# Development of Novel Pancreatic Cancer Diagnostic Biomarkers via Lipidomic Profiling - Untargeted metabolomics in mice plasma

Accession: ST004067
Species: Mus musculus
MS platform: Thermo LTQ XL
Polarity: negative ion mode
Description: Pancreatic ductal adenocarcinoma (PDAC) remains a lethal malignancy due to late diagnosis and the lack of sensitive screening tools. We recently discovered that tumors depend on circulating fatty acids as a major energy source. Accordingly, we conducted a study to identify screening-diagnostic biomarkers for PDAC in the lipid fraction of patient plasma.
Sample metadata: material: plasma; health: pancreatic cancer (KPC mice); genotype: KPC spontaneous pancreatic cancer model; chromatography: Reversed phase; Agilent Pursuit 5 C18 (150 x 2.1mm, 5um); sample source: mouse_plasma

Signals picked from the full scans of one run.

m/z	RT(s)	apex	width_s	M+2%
173.0	117	4.2e4	5	-
221.2	122	8.7e4	8	-
293.2	124	6.3e5	10	-
191.1	124	1.1e5	8	-
158.9	125	7.5e4	44	-
390.2	132	2.5e5	8	-
235.2	132	7.8e4	10	-
233.9	135	1.5e5	32	-
235.9	135	1.0e5	37	-
173.0	137	3.8e4	6	-
219.8	148	2.4e5	27	-
164.9	148	1.3e5	78	-
173.0	148	3.5e4	34	-
221.8	149	1.6e5	27	-
265.1	150	9.9e4	24	-
105.0	150	4.4e4	42	-
233.1	157	8.5e4	4	-
297.2	158	2.1e5	25	-
233.2	161	1.7e5	7	-
147.0	162	2.6e4	6	-
170.9	162	2.4e4	7	-
309.2	166	3.4e4	5	-
406.2	169	7.5e4	7	-
239.2	170	4.6e4	5	-
369.1	171	4.6e4	11	-
311.2	172	8.0e5	16	-
379.2	172	5.4e4	14	-
238.9	175	3.4e4	23	-
189.0	175	3.1e4	7	-
103.0	176	1.2e5	56	-
181.0	176	4.2e4	25	-
249.0	176	3.5e4	10	-
157.0	176	2.9e4	4	-
215.0	177	5.7e4	50	-
175.0	177	1.7e5	77	-
242.9	178	3.5e4	23	-
377.2	183	2.2e5	7	-
242.2	183	2.0e5	6	-
198.1	183	1.5e5	5	-
240.2	186	3.4e5	6	-
293.2	186	2.1e5	8	-
391.3	187	8.4e6	5	3
325.2	187	1.4e6	11	-
427.3	187	8.2e5	5	29
449.3	187	3.7e5	5	-
459.3	187	3.6e5	7	-
214.2	187	3.5e5	6	-
451.2	187	1.1e5	3	-
164.9	191	6.8e4	9	-
105.0	193	3.5e4	4	-
250.1	194	3.4e5	6	-
103.0	196	1.1e5	29	-
337.2	196	5.2e4	3	-
407.2	197	1.3e5	9	-
397.2	197	5.1e4	3	-
157.0	197	4.2e4	3	-
238.9	197	3.8e4	6	-
339.2	199	1.7e6	10	4
277.2	201	1.8e5	5	-
313.1	201	9.5e4	4	-
323.2	201	7.5e4	4	-
391.2	201	1.7e5	5	-
256.2	201	1.5e5	5	-
212.2	201	9.7e4	4	-
297.2	202	7.2e4	7	-
659.3	204	8.8e4	7	-
635.3	205	1.1e5	9	-
417.2	205	9.6e4	10	-
321.2	206	1.1e6	7	-
611.3	206	2.0e5	9	-
489.3	207	7.2e4	3	-
113.0	208	2.7e5	63	-
485.3	209	1.4e5	8	-
249.0	209	5.9e4	26	-
181.0	209	5.4e4	27	-
243.2	209	4.8e4	9	-
169.0	212	1.5e5	120	-
512.3	212	9.1e4	4	-
250.1	212	4.6e4	8	-
473.3	213	4.1e5	6	-
586.3	213	9.5e4	5	-
307.2	213	5.5e4	2	-
589.5	215	8.5e4	3	-
587.3	216	1.8e5	5	-
562.3	216	1.7e5	5	-
347.2	217	1.4e5	5	-
278.1	217	1.0e5	4	-
270.2	217	8.7e4	3	-
405.2	217	8.6e4	4	-
257.2	217	7.1e4	25	-
538.3	220	3.6e5	5	-
613.3	220	9.2e4	4	-
271.2	220	8.7e4	26	-
613.3	221	1.0e5	4	-
250.1	223	9.1e4	16	-
327.2	224	1.7e5	4	-
525.3	224	1.2e5	3	-
303.2	224	2.5e5	5	-
501.3	224	1.4e5	4	-
566.3	224	1.1e5	4	-
